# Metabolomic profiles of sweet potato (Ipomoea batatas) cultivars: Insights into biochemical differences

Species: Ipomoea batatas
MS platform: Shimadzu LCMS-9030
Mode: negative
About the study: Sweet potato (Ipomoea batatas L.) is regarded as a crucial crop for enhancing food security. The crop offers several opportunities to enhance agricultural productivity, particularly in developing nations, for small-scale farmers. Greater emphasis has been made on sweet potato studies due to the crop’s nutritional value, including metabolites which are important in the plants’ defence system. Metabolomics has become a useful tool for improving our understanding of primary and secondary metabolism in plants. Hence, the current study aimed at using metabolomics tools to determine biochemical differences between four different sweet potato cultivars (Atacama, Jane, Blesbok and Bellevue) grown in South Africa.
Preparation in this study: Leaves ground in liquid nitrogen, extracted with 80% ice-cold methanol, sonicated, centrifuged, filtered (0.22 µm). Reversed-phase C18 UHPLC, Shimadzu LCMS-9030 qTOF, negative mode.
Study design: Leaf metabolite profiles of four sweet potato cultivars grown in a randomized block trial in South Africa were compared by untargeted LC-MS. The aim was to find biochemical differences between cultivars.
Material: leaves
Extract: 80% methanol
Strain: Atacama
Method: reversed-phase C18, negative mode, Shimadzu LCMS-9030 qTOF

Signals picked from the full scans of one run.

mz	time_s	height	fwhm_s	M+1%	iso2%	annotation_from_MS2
873.232	223	9.1e3	3	43	-
661.119	223	7.3e3	4	35	-
161.082	223	6.5e3	4	11	-
595.132	223	5.7e3	4	-	-
563.236	224	7.2e3	4	34	11
337.093	224	4.9e3	4	22	-
431.193	224	2.0e4	4	26	-
977.204	224	6.4e3	6	49	-
363.076	224	5.1e3	3	17	-
547.130	225	7.8e3	3	-	-
561.126	225	8.1e3	4	-	-
485.131	225	4.5e3	4	30	-
395.193	225	3.0e4	3	22	5
493.100	225	1.0e4	3	28	-	C22H21O13-
433.101	225	5.7e3	3	-	-
439.125	225	5.4e3	3	26	-
449.109	225	5.4e3	3	27	-
867.201	226	1.5e4	11	53	-
433.106	226	5.2e3	2	-	-
695.160	226	1.1e4	24	-	-
297.065	226	1.0e4	3	14	10
821.199	226	6.6e3	3	42	27
821.231	226	1.5e4	3	36	24
537.103	227	1.0e4	3	34	-
627.050	227	1.5e4	7	31	21
515.733	228	4.6e3	6	-	-
515.121	228	6.9e5	12	48	11	C25H23O12-
515.598	228	6.3e3	9	68	-
515.570	228	4.9e3	8	62	-
516.046	228	4.7e3	7	-	-
805.204	228	8.7e3	4	40	22
354.092	228	8.4e3	6	-	-
614.097	229	6.0e3	9	-	-
191.056	229	9.4e3	6	10	-
515.682	229	7.6e3	3	-	-
515.543	229	6.0e3	3	-	-
516.691	229	4.6e3	5	-	-
353.088	229	4.8e4	6	-	-
897.121	229	2.1e4	4	44	20
557.061	229	6.2e3	5	-	-
515.711	229	6.1e3	8	-	-
515.652	229	6.1e3	8	-	-
515.415	229	5.1e3	7	37	-
515.486	229	4.6e3	8	-	-
613.094	229	2.0e4	10	-	-
957.250	229	1.4e4	5	48	25
518.129	229	1.3e4	10	-	-
515.762	229	5.2e3	8	-	-
380.993	230	6.7e3	6	19	-
515.810	230	4.9e3	6	-	-
441.124	230	7.8e3	6	-	-
516.636	230	4.7e3	9	40	-
597.103	231	8.8e3	10	32	-
955.234	231	1.5e4	7	51	-
439.106	231	9.6e3	6	23	-
693.148	231	6.7e4	9	37	-	C34H29O16-
321.065	231	1.6e4	4	15	9
837.194	231	7.6e3	5	52	-
887.206	231	6.3e3	3	60	23
535.110	231	7.5e3	4	32	-
509.135	232	3.6e4	9	25	12
371.078	232	1.0e4	4	24	7
609.147	232	3.6e4	5	31	-
979.218	232	2.0e4	4	52	20
353.012	232	9.2e3	7	-	-
515.020	232	4.9e3	3	-	-
367.107	233	2.1e4	4	-	-
463.089	233	1.2e5	5	23	6
927.186	233	9.3e3	4	-	-
627.198	233	1.1e4	6	-	-
505.100	234	4.5e4	5	27	-
921.215	234	2.2e4	4	49	23
549.090	234	2.0e4	6	29	-	Quercetin 3-O-malonylglucoside, C24H22O15 [M-H]-
405.087	234	2.4e4	5	20	8	C16H21O10S-
304.980	234	9.8e3	5	16	13	C10H9O7S2-
839.208	234	4.9e3	4	-	-
607.132	235	4.6e4	5	32	-	C27H27O16-
473.110	235	6.7e3	5	27	-
965.278	235	6.2e3	5	52	-
953.221	235	3.7e4	3	51	-
323.081	235	1.9e4	4	17	-
967.201	235	1.1e4	4	59	29
841.223	235	4.7e3	4	46	-
441.144	236	7.3e3	5	27	-
502.051	236	5.6e3	8	33	-
437.092	236	9.7e4	4	24	11
325.096	236	1.0e4	6	15	-
503.121	236	7.6e3	5	30	-
449.150	236	1.2e4	6	25	-
451.071	237	1.6e4	4	23	-
911.137	237	7.1e3	4	49	25
649.158	238	1.2e4	8	36	14
593.152	238	7.0e3	5	35	19
691.168	238	6.4e3	4	-	-
625.129	238	4.7e3	7	35	37
447.094	238	2.6e4	5	24	8
527.051	238	9.0e3	4	29	17
133.029	238	6.6e3	5	-	-
387.110	238	9.2e3	4	25	-
193.051	238	2.6e5	7	22	3
549.199	238	4.1e4	5	31	9	C27H33O12-
451.165	238	1.6e4	4	22	-
671.120	238	5.4e3	6	39	-
707.163	239	1.1e4	17	-	-	C35H31O16-
161.024	239	6.5e3	5	11	-
499.126	239	5.2e3	6	35	-
505.266	239	5.0e3	4	28	-
263.096	239	7.4e3	4	15	-
533.097	239	7.2e3	5	28	-
529.136	239	1.3e4	8	-	-
557.062	239	9.7e3	5	-	-	C22H21O15S-
489.105	239	7.0e3	5	-	-
477.105	239	7.0e3	5	30	-
335.035	239	5.3e3	4	19	-
592.140	239	4.6e3	5	-	-
243.987	239	1.2e4	37	23	-
863.210	240	2.4e4	5	46	-
347.081	240	2.3e5	5	17	-
591.137	240	1.5e4	5	-	-	C27H27O15-
677.153	241	6.5e4	5	41	13	3,4,5-tricaffeoylquinic acid, C34H30O15 [M-H]-
317.070	241	9.6e3	4	-	-
865.214	241	5.3e3	6	41	-
349.081	241	2.2e4	4	13	-
483.152	241	6.1e3	4	25	-
521.261	242	1.4e4	8	-	-
683.167	242	1.2e4	7	37	-
281.140	243	6.1e3	4	-	-
945.252	243	7.3e3	4	55	29
681.221	243	6.2e3	5	-	-
783.220	243	3.8e4	4	39	23
415.198	243	7.4e3	5	24	-
267.091	244	1.5e5	5	13	6
473.146	244	4.8e3	5	31	-
371.135	244	4.7e3	5	26	-
350.099	244	6.7e3	5	-	-
779.319	244	5.0e3	4	-	-
511.220	244	2.1e4	5	27	12	C25H35O11-
349.096	245	3.6e4	5	-	-
498.210	245	5.6e3	5	-	-
419.193	245	8.1e3	11	25	-
479.251	245	1.5e4	8	26	7	C22H39O11-
925.153	245	5.7e3	5	56	-
911.137	245	1.3e4	4	47	-
497.207	246	2.3e4	5	-	-
457.209	246	1.1e4	5	-	-
737.174	246	6.2e3	8	43	-
409.024	246	5.9e4	5	21	9
603.176	246	1.2e4	5	31	19
395.008	246	1.4e5	5	18	8	C16H11O10S-
315.051	246	1.3e4	5	17	-
450.056	247	5.7e3	4	41	-
823.269	247	1.0e4	4	47	16
417.214	247	8.6e3	5	25	-
413.146	247	1.5e4	5	25	8
519.188	247	1.0e4	5	29	-	C26H31O11-
869.347	247	8.1e3	4	41	19
459.224	248	4.4e4	5	25	-
413.219	248	1.2e4	5	30	-
531.152	249	1.2e4	4	30	-	C26H27O12-
487.162	249	5.5e3	5	32	-
373.187	249	8.7e3	4	21	-
497.168	250	2.4e4	4	24	-	C23H29O12-
311.117	250	1.4e4	4	16	11
545.131	250	9.4e3	8	-	-	C26H25O13-
681.278	250	7.9e3	7	36	-
461.239	250	1.4e4	11	-	-
519.116	250	1.1e4	4	29	11	C24H23O13-
563.106	251	6.3e3	4	28	-
583.241	251	4.5e3	5	51	-
677.499	251	5.4e3	4	-	-
723.505	251	7.7e4	4	45	11
713.475	251	2.4e4	4	44	42
379.014	252	1.3e4	6	19	13	C16H11O9S-
509.168	252	9.2e3	5	29	-	C24H29O12-
327.088	253	4.6e3	11	-	-
465.178	253	4.6e3	5	29	-
505.266	253	3.5e4	9	29	-
329.067	253	5.4e3	6	-	-
454.174	254	3.0e4	5	-	-
467.160	254	5.7e3	4	28	-
455.171	254	1.1e4	5	21	-
617.225	254	1.1e4	6	37	-
409.024	255	2.7e5	6	20	8	C17H13O10S-
453.171	255	1.2e5	5	-	-
925.152	255	8.4e3	5	52	27
841.038	255	5.4e3	4	38	27
477.012	255	6.8e3	7	24	-
983.195	256	6.5e3	3	54	24
503.251	256	2.2e4	9	29	-
573.163	257	4.5e4	5	33	10	C28H29O13-
463.255	257	8.4e3	12	-	-
487.162	257	5.5e3	5	35	-
533.240	257	5.4e3	5	-	-
619.241	257	3.5e4	5	36	-	C31H39O13-
510.963	257	5.1e3	54	-	-
575.251	258	1.8e4	6	35	-
529.173	258	1.7e4	5	31	-	C27H29O11-
589.194	258	5.4e3	5	-	-
572.255	258	8.4e3	5	-	-
573.252	258	5.5e3	3	-	-
579.210	259	1.5e4	7	34	-
949.673	259	2.8e4	4	59	20
414.160	259	2.0e4	5	25	-
621.254	259	8.7e3	6	32	16	C31H41O13-
349.051	260	8.3e3	5	23	13
577.277	260	1.1e4	1	33	-
535.220	260	3.6e4	5	31	-	C27H35O11-
939.645	260	1.9e4	4	56	52
715.300	262	2.2e4	4	39	13
479.197	262	7.8e3	6	26	16
673.289	262	5.2e3	4	43	-
759.290	262	3.9e4	4	46	12
663.267	262	6.7e3	8	39	-	C33H43O14-
621.293	262	5.0e3	8	48	-
665.283	262	2.0e4	5	35	12
493.225	262	5.8e3	3	26	-
870.073	265	2.0e4	6	-	-
939.168	265	1.5e4	6	-	-
424.043	265	1.7e5	7	-	-
343.009	265	1.8e4	2	-	-
425.040	265	6.9e4	7	-	-
313.036	265	5.2e3	7	-	-
343.083	266	1.2e4	7	-	-
295.122	266	8.2e3	6	19	-
327.979	266	8.2e3	3	-	-
423.040	266	5.9e5	8	-	-	C18H15O10S-
869.070	266	5.1e4	6	-	-
426.042	266	1.2e4	7	-	-
871.072	266	1.1e4	6	-	-
940.171	266	7.6e3	7	-	-
491.027	266	1.7e4	9	24	-	C19H16NaO12S-
445.022	267	7.9e3	9	-	-
327.983	267	6.7e3	3	-	-
475.219	267	9.0e3	5	28	-
343.003	268	1.7e4	1	-	-
492.297	268	5.3e3	6	38	-
729.279	269	8.7e3	5	44	-
685.289	269	6.2e3	5	54	-
487.256	270	1.9e4	12	27	-
343.004	270	9.6e3	1	-	-
505.266	271	9.3e3	5	-	-
225.071	271	5.0e3	7	12	-
385.093	272	6.8e3	5	-	-
327.218	272	1.3e4	6	21	-
393.029	272	6.2e4	7	22	-
395.025	274	7.5e3	6	19	-
395.029	274	6.9e3	3	-	-
647.272	277	1.1e4	9	39	15
591.246	279	7.7e3	6	33	12	C30H39O12-
635.236	279	1.7e4	5	35	11	C31H39O14-
213.150	279	1.1e4	5	-	-
549.235	282	6.6e3	5	37	11
563.215	284	6.9e3	7	32	13
683.274	285	8.4e3	5	38	18
727.264	285	1.2e4	5	44	-
207.139	287	8.2e3	5	15	-
239.088	291	6.2e3	7	-	-
293.176	293	1.7e4	6	19	-
487.256	299	4.6e4	6	29	6
445.245	304	4.6e3	6	-	-
493.222	304	4.8e3	8	-	-
521.277	313	5.0e3	12	-	-
575.309	318	7.3e3	12	-	-
565.279	318	6.3e3	11	33	-
309.207	326	7.7e3	6	22	-
447.240	328	2.1e4	6	-	-
448.243	328	6.4e3	5	-	-
449.255	330	1.7e4	6	26	-
126.905	349	4.6e3	104	-	-
293.212	361	2.5e4	6	21	4
493.282	363	2.4e4	6	31	7
719.351	363	5.1e3	7	-	-
461.255	364	2.4e4	6	30	-
464.274	365	8.3e3	5	-	-
563.254	365	5.0e3	9	-	-
575.254	365	1.5e4	9	32	16
463.271	365	2.4e4	6	-	-
719.222	367	8.5e3	6	61	-
265.148	369	2.1e4	4	17	8
547.269	371	5.8e3	2	32	42
557.298	371	1.4e4	2	30	9
774.341	372	1.1e4	12	-	-
941.517	372	1.1e4	6	56	-
723.133	372	5.0e3	6	-	-
758.347	372	5.4e3	11	-	-
771.359	373	2.6e4	10	38	-
722.841	373	4.7e3	6	-	-
722.094	373	8.5e3	6	70	-
722.031	373	1.1e4	7	-	-
722.124	373	1.0e4	7	-	-
721.932	373	9.2e3	7	79	-
721.712	373	6.3e3	10	71	27
739.360	373	6.1e3	10	-	-
722.370	374	5.5e5	11	32	7
721.380	374	2.6e5	4	-	-
675.361	374	1.9e5	10	37	10
713.337	374	9.7e4	10	34	10
721.415	374	6.5e4	6	20	-
721.478	374	4.0e4	7	17	-
397.136	374	1.7e4	10	20	-
722.064	374	9.1e3	7	-	-
721.837	374	7.0e3	7	-	-
415.146	374	6.6e3	10	22	-
721.998	374	8.5e3	9	72	-
721.800	374	6.1e3	8	113	-
722.779	374	5.4e3	7	63	-
722.812	374	4.9e3	6	-	-
721.898	374	8.9e3	6	38	26
721.966	374	8.4e3	9	82	-
723.191	374	7.9e3	6	-	-
722.968	374	5.4e3	7	-	-
721.764	374	4.6e3	6	-	-
711.338	374	2.4e5	10	-	-
722.153	374	9.7e3	6	51	-
723.034	374	5.2e3	7	33	-
723.066	375	5.5e3	7	-	-
723.276	375	5.0e3	5	-	-
722.683	375	4.8e3	6	-	-
738.357	375	1.5e4	10	-	-
723.101	375	7.1e3	7	32	-
722.875	375	4.9e3	7	-	-
712.341	375	8.7e4	10	-	-
443.141	375	4.9e3	7	19	-
723.157	376	5.8e3	10	-	-
789.354	376	4.8e4	11	44	-
721.366	377	7.4e5	14	-	-
757.343	377	1.4e4	11	-	-
721.866	377	4.9e3	7	-	-
773.338	377	3.0e4	12	-	-
791.360	378	6.2e3	11	-	-
703.227	378	6.5e3	4	55	-
697.367	378	7.8e3	4	40	13
779.325	379	7.2e3	10	-	-
557.298	379	6.9e3	3	36	-
857.342	379	4.8e3	10	-	-
807.313	380	1.5e4	11	52	-
723.223	380	9.2e3	1	-	-
793.297	381	7.6e3	14	-	-
578.960	382	5.8e3	11	-	-
577.893	383	8.9e3	13	-	-
578.080	383	8.8e3	12	-	-
579.128	383	5.8e3	7	-	-
578.109	383	9.4e3	11	-	-
518.254	383	8.6e3	7	31	-
578.027	383	7.1e3	11	-	-
577.271	383	7.6e5	18	-	-
580.274	383	4.1e4	13	-	-
578.165	383	1.1e4	12	-	-
577.716	383	6.4e3	11	123	-
579.091	383	6.0e3	7	-	-
578.136	384	1.0e4	13	-	-
577.691	384	7.9e3	7	-	-
577.486	384	4.6e3	4	-	-
527.287	384	1.6e4	7	35	8	C27H43O10-
578.451	384	4.9e3	9	-	-
723.209	384	4.8e3	6	-	-
577.806	385	9.3e3	12	-	-
594.278	385	8.2e4	10	-	-
577.973	385	8.4e3	11	-	-
579.021	385	5.5e3	12	-	-
578.872	385	6.4e3	11	-	-
578.904	385	5.8e3	13	-	-
579.159	386	6.6e3	9	-	-
593.274	386	2.7e5	10	-	-	LPI 18:3, C27H47O12P [M-H]-
577.866	386	8.8e3	11	91	-
577.618	386	7.5e3	6	105	-
577.999	386	7.5e3	13	-	-
577.657	386	6.6e3	12	-	-
577.339	386	3.1e4	12	-	-
577.455	386	9.9e3	11	-	-
578.789	386	5.5e3	11	-	-
578.274	386	4.7e5	14	38	-
577.312	386	5.8e4	12	-	-
734.241	386	6.8e3	6	57	-
577.150	387	7.9e4	4	-	-
577.370	387	4.0e4	11	-	-
577.427	387	1.1e4	12	-	-
577.836	387	8.8e3	12	-	-
577.579	387	7.6e3	12	109	-
578.934	387	5.5e3	11	-	-
579.054	387	4.7e3	12	-	-
578.702	387	4.6e3	12	-	-
577.746	387	7.6e3	12	-	-
578.989	387	5.7e3	12	-	-
579.869	387	4.8e3	2	28	-
578.732	387	4.7e3	11	-	-
577.776	387	1.0e4	12	-	-
733.238	387	1.2e4	6	-	-
578.823	387	6.5e3	12	-	-
580.098	387	4.8e3	1	-	-
581.276	388	9.3e3	13	-	-
645.258	388	3.0e4	19	-	-
311.202	388	9.1e3	7	-	-	C21H27O2-
578.851	388	4.7e3	13	-	-
559.355	390	1.8e4	4	-	-
559.381	390	1.0e4	5	-	-
559.411	390	9.8e3	4	-	-
309.174	390	6.3e3	9	-	-
554.275	391	5.7e3	14	-	-
646.261	392	1.0e4	19	-	-
